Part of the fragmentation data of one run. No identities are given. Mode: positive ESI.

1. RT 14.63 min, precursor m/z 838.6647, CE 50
strong (>30%): 110.0714 228.4371 424.0198 135.8988

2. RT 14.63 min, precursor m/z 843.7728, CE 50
strong (>30%): 553.3151 502.7287 423.1916

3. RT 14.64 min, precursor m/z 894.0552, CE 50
strong (>30%): 588.3244 748.7583

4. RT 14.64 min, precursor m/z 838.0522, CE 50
strong (>30%): 110.0714 228.4359 108.9315 91.0960 121.2973 443.6431

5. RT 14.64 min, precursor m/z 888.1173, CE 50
strong (>30%): 110.0713 120.0804 129.1024 199.2034 744.6487 242.0083 114.9212

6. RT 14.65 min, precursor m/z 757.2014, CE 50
strong (>30%): 654.3638 467.1987 737.3847 693.3871 553.3087 655.3541

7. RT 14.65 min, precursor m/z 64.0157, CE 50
strong (>30%): 61.9984 55.7622 53.2915 47.3651 47.8771

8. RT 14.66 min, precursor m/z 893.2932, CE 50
strong (>30%): 881.8460 502.1249

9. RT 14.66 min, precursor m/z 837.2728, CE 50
strong (>30%): 110.0714 727.5900 714.5179 157.0438
medium (5-30%): 370.3225 129.1026

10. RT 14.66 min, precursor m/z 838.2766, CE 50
strong (>30%): 110.0715 545.9521 463.4110 470.1485 146.0552 383.3116

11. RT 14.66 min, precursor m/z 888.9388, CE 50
strong (>30%): 110.0712 120.0804
medium (5-30%): 782.2556 779.0008 129.1025 528.1255

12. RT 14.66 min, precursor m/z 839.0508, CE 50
strong (>30%): 110.0712 120.0810 129.1029 188.2399 151.8108 154.0079
medium (5-30%): 152.1418

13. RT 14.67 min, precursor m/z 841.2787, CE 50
strong (>30%): 654.3598 767.4402 553.3089 772.4254 749.4468 467.1899 655.3658 820.4822 795.4138 637.3277

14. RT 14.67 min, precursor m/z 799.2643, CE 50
strong (>30%): 457.1370 715.0892

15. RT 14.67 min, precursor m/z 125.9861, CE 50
strong (>30%): 108.0446 84.9601
medium (5-30%): 90.9258

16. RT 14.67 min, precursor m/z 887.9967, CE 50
strong (>30%): 110.0716 129.1022 779.1075 154.1888 154.9622 171.1637

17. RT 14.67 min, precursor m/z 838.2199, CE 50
strong (>30%): 110.0710 228.4293 274.5743 148.7471 90.7354 143.5705 179.0388

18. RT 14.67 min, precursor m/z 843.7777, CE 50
strong (>30%): 553.3083 654.3619 767.4477 519.8051

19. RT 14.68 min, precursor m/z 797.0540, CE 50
strong (>30%): 767.4449 654.3586 553.3129 467.1911 772.9340 538.2256 656.3677
medium (5-30%): 750.4163 637.3397 708.3584

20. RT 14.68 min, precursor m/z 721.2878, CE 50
strong (>30%): 682.0823 688.5483 699.0379 411.4911 669.3265 484.3041 532.3660 655.3682 581.7796 421.1910

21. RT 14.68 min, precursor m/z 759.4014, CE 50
strong (>30%): 654.3727

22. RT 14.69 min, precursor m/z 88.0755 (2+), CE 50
strong (>30%): 88.0757 70.0652
medium (5-30%): 43.0179 171.4274

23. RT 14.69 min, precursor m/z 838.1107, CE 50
strong (>30%): 110.0710 406.7042 337.3898 509.9139

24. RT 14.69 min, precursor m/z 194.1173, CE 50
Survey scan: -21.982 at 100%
strong (>30%): 135.0441 194.1174
medium (5-30%): 58.0652 107.0490

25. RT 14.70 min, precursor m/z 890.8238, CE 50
strong (>30%): 767.4422 654.3589 866.5142 553.3108 749.4448 655.3592 772.4241 768.4469 637.3322
medium (5-30%): 538.2285

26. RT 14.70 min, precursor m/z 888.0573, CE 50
strong (>30%): 110.0713 129.1023 280.8386 185.8832 350.8292

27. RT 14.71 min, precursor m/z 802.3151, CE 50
strong (>30%): 3775.4434 1212.4799

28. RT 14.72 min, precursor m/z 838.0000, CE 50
strong (>30%): 110.0712 120.0813 368.7815 798.9800

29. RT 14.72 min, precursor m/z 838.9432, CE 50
strong (>30%): 110.0713 129.1022 120.0806 782.6154 99.1206 319.9225 110.0810
medium (5-30%): 445.3516

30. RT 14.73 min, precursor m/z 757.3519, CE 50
strong (>30%): 654.3588

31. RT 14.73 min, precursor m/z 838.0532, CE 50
strong (>30%): 110.0712 120.0806 252.1410 130.0653 339.0641 795.5253 192.0780 568.4993 715.8176

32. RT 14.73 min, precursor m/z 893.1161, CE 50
strong (>30%): 654.3646 625.6705

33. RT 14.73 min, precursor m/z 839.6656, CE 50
strong (>30%): 110.0714 120.0814 275.4438
medium (5-30%): 118.9297 137.4662

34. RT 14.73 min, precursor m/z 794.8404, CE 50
strong (>30%): 110.0711 91.9172 358.8824 357.3249

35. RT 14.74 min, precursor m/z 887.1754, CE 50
strong (>30%): 110.0714 300.3899 139.6826 104.1295 262.0588 153.7012 132.7142

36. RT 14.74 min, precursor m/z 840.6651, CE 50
strong (>30%): 767.4476 654.3623 553.3141 655.3586 811.4176 772.9323 637.3337 693.3887 749.4445 457.2530

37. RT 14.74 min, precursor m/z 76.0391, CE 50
strong (>30%): 76.0392 73.9251

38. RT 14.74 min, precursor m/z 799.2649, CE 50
strong (>30%): 654.3580 594.3973 478.6331 703.4519 729.9627 472.0009 737.3837 693.7109 417.6343 542.4691

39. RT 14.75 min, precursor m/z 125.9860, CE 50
strong (>30%): 108.0446 84.9598
medium (5-30%): 119.9409

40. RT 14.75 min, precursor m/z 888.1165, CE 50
strong (>30%): 110.0714 120.0807 129.1020 497.2153 315.0829 105.8885

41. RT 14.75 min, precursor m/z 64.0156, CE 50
strong (>30%): 42.4154 52.6815 60.8335 54.4577

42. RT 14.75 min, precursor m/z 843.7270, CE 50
strong (>30%): 767.4514 553.3120 441.1951 455.5069

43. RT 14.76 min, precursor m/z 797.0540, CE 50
strong (>30%): 654.3586 767.4389 749.4347 553.3117 768.4454 466.2767 726.3823 546.2640 538.2358
medium (5-30%): 655.3560

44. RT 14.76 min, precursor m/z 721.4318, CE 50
strong (>30%): 649.8672

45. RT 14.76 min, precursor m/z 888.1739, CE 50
strong (>30%): 110.0716 129.1023 526.1448
medium (5-30%): 640.3434 802.9313 477.5152 302.1529 835.3921

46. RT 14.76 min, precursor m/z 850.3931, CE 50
strong (>30%): 557.7981 687.0540 459.8243 406.7531 682.9901 647.3467 669.6012 469.8487 820.2061 599.9012

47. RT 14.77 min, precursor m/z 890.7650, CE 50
strong (>30%): 767.4442 654.3575 553.3128 866.5051 772.9281 820.4867
medium (5-30%): 768.4447 445.2094 813.4213 467.1870

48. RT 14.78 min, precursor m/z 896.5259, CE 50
strong (>30%): 767.4515 866.4849

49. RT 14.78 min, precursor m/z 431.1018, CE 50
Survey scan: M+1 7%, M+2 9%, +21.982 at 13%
strong (>30%): 177.0330 126.0347 231.0450 84.0449 130.0500 85.0394 302.0587 185.0384
medium (5-30%): 94.0651 237.0298

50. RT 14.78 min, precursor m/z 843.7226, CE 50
strong (>30%): 768.4432 431.6381 595.3419 640.2978 553.3062

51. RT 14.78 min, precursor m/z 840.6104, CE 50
strong (>30%): 654.3657 767.4500 772.4325 749.4471

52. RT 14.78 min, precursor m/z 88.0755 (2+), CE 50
strong (>30%): 88.0757 70.0650
medium (5-30%): 43.0180 130.9876 63.6314 52.1656 57.4005 83.0254 61.9397 52.5888

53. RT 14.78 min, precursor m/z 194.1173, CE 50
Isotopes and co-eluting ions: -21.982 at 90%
strong (>30%): 135.0439 194.1179 58.0653
medium (5-30%): 107.0497

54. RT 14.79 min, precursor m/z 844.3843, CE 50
strong (>30%): 1156.4434 1503.8733 979.2717

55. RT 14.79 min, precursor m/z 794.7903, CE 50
strong (>30%): 134.7225 197.0535 115.5147 197.0292 186.5944

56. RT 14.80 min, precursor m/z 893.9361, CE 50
strong (>30%): 665.9429 717.3608 760.4285 488.4533

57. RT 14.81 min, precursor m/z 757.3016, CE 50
strong (>30%): 654.3583 553.3068

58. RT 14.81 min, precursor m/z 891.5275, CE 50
strong (>30%): 654.3593 767.4409 655.3561 768.4466 591.3238 706.4183 594.3243

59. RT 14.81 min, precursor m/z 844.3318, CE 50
strong (>30%): 654.3696 422.0536

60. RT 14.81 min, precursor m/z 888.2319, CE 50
strong (>30%): 110.0713 120.0812 342.5221 129.1024

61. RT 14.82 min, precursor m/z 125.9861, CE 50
strong (>30%): 108.0449 84.9597 71.8476 78.5224

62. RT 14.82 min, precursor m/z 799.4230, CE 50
strong (>30%): 615.3212 723.3799

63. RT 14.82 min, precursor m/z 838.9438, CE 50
strong (>30%): 110.0716 120.0803 228.4254 94.6231
medium (5-30%): 155.0407 103.7466

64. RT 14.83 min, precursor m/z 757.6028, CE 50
strong (>30%): 654.3629 756.0156

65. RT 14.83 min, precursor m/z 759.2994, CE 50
strong (>30%): 654.3538

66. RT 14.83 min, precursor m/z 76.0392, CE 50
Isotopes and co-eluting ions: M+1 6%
strong (>30%): 76.0393 45.8973

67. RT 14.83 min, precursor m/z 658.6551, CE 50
strong (>30%): 110.0713 385.0958 188.1601 168.8297

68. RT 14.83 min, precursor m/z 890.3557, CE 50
strong (>30%): 654.3554 767.4437 553.3114 820.4886 467.1913 768.4519 749.4468 866.4957 400.1632
medium (5-30%): 524.2490

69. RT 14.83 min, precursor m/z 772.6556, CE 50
strong (>30%): 110.0716 84.0808 129.1018 86.0965

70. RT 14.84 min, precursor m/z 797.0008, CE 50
strong (>30%): 767.4447 654.3610 553.3132 773.4331 768.4449 637.3325 749.4384
medium (5-30%): 655.3633 791.4176 652.3538

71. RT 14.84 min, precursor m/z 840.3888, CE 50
strong (>30%): 536.2844 414.4294

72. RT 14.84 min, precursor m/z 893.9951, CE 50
strong (>30%): 767.4500 880.4869

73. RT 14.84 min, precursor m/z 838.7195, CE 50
strong (>30%): 110.0714 120.0806 129.1017
medium (5-30%): 525.2669

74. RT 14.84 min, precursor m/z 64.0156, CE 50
strong (>30%): 55.0092

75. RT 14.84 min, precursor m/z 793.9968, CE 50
strong (>30%): 189.8187 228.4267 219.3632 219.3298

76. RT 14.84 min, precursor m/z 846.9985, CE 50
strong (>30%): 593.9766

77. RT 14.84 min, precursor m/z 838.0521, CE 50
strong (>30%): 110.0715 250.8203 272.8781 172.9999 142.8565

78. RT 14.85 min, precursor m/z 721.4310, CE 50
strong (>30%): 751.3726 741.8849

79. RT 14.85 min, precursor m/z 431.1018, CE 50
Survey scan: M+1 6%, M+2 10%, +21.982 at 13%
strong (>30%): 126.0345 177.0321 84.0443 85.0397 380.9946 109.9368 173.0490

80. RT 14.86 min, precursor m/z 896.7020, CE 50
strong (>30%): 834.3907 859.9516 713.3012 484.4920 652.6422 563.5124 484.0253 826.0093 770.8913 473.0397

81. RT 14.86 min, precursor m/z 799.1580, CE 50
strong (>30%): 772.4294 654.3541 580.2760 767.4431

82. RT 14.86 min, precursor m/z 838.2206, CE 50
strong (>30%): 110.0712 502.7575 378.3526 120.0813

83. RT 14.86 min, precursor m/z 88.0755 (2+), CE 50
strong (>30%): 88.0757 70.0653
medium (5-30%): 43.0178 63.1835 43.7856 65.9879 69.0309 64.4009

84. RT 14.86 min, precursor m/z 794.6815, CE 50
strong (>30%): 787.7173 188.1423 95.0965 95.0018 217.0566

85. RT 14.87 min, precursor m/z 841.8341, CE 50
strong (>30%): 767.4388 654.3563 655.3631 768.4442 553.3097 467.1852 637.3315 749.4402 772.4304
medium (5-30%): 831.4640

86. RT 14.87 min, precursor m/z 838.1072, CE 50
strong (>30%): 110.0714 228.4215 129.1023 507.6053 215.4798

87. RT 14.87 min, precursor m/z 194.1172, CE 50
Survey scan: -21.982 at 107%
strong (>30%): 135.0439 194.1179
medium (5-30%): 107.0489 163.8658

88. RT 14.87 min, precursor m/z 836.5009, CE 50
strong (>30%): 110.0714 120.0807 129.1017 763.2681
medium (5-30%): 755.2137 156.9537

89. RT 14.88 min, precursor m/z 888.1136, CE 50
strong (>30%): 881.0463

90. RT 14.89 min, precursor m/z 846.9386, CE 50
strong (>30%): 470.7958 813.4310

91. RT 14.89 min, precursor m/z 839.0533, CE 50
strong (>30%): 110.0712 129.1023 120.0814
medium (5-30%): 142.1032 138.8386

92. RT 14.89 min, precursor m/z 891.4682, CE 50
strong (>30%): 767.4497 654.3564 467.1885 768.4532 820.4791 656.3779 655.3674 524.2491 494.2720

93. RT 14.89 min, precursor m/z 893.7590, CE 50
strong (>30%): 654.3595 465.9991 517.8479

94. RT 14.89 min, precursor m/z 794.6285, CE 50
strong (>30%): 228.4239 96.0542 122.0398 565.4069 192.4883

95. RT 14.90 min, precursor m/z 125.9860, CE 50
strong (>30%): 108.0446 84.9593 80.0498

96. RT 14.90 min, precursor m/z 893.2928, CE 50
strong (>30%): 767.4469 654.3574 449.2690

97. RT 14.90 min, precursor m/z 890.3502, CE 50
strong (>30%): 767.4435 654.3565 553.3123 820.4822 866.5073 813.4146 538.2236
medium (5-30%): 749.4501 637.3393 554.2809

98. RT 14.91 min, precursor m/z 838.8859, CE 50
strong (>30%): 110.0715 129.1033
medium (5-30%): 120.0815 296.3251 824.2872 317.2668

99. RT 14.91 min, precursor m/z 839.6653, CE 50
strong (>30%): 110.0711
medium (5-30%): 228.6180 270.7942 89.4759 170.5621 89.2729 129.1025

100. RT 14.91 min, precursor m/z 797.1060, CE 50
strong (>30%): 654.3594 767.4476 553.3099 467.1881 655.3640 637.3218 768.4447 749.4390 554.2877 773.4357

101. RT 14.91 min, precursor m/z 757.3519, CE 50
strong (>30%): 654.3578

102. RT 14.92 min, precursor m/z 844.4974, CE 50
strong (>30%): 985.3478 844.3912 2587.9529

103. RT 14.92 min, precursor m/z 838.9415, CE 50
strong (>30%): 110.0712 120.0814
medium (5-30%): 228.4230 95.2276 129.1022 218.5919 358.5920 168.4086 207.7046

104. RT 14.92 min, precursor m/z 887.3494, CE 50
strong (>30%): 110.0715 129.1021 120.0808 479.3515 165.0912 141.1864

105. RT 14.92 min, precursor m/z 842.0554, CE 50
strong (>30%): 654.3592 767.4446 467.1894 553.3017 768.4454 554.2892 696.3884

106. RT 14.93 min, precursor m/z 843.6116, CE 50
strong (>30%): 767.4566 768.4401 654.3629 485.2503 704.4007

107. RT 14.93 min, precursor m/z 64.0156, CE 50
strong (>30%): 54.2807 60.1996

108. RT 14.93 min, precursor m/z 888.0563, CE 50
strong (>30%): 110.0716 261.9265 769.8707 216.1995 594.1354

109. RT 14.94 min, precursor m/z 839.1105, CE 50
strong (>30%): 110.0717
medium (5-30%): 120.0808 91.6870

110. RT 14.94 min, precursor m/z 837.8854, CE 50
strong (>30%): 110.0712 592.6714 102.6906 117.4758 260.6838 246.1139 117.2026 117.4865

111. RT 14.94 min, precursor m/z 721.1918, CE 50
strong (>30%): 705.3229 462.6859 565.8691 619.9356 529.5997 542.7464

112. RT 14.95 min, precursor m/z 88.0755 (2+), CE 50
strong (>30%): 88.0757 70.0651 43.0179
medium (5-30%): 67.1786 175.6946 150.0618 43.7265 70.2516 52.2935

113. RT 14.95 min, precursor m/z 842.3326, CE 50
strong (>30%): 815.3543

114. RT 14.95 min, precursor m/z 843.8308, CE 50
strong (>30%): 767.4479 820.4875 654.3578

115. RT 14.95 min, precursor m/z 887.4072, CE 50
strong (>30%): 110.0715 120.0810 178.1763 125.1263 262.9119

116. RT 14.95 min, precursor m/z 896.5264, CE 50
strong (>30%): 767.4404 663.9526 566.7803

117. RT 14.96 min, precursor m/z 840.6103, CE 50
strong (>30%): 654.3622 767.4412 772.4272 768.4457 795.3926 553.3109 838.6192 804.4324

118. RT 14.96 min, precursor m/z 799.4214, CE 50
strong (>30%): 654.3622 418.7242

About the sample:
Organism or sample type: Homo sapiens (uninfected)
Acquired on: Thermo Orbitrap Exploris 240
Sample: time: 12 h; dose: 41 µM; material: red blood cells; health: uninfected; chromatography: HILIC; Atlantis Premier BEH Z-HILIC (100 x 2.1mm, 1.7um)
Project: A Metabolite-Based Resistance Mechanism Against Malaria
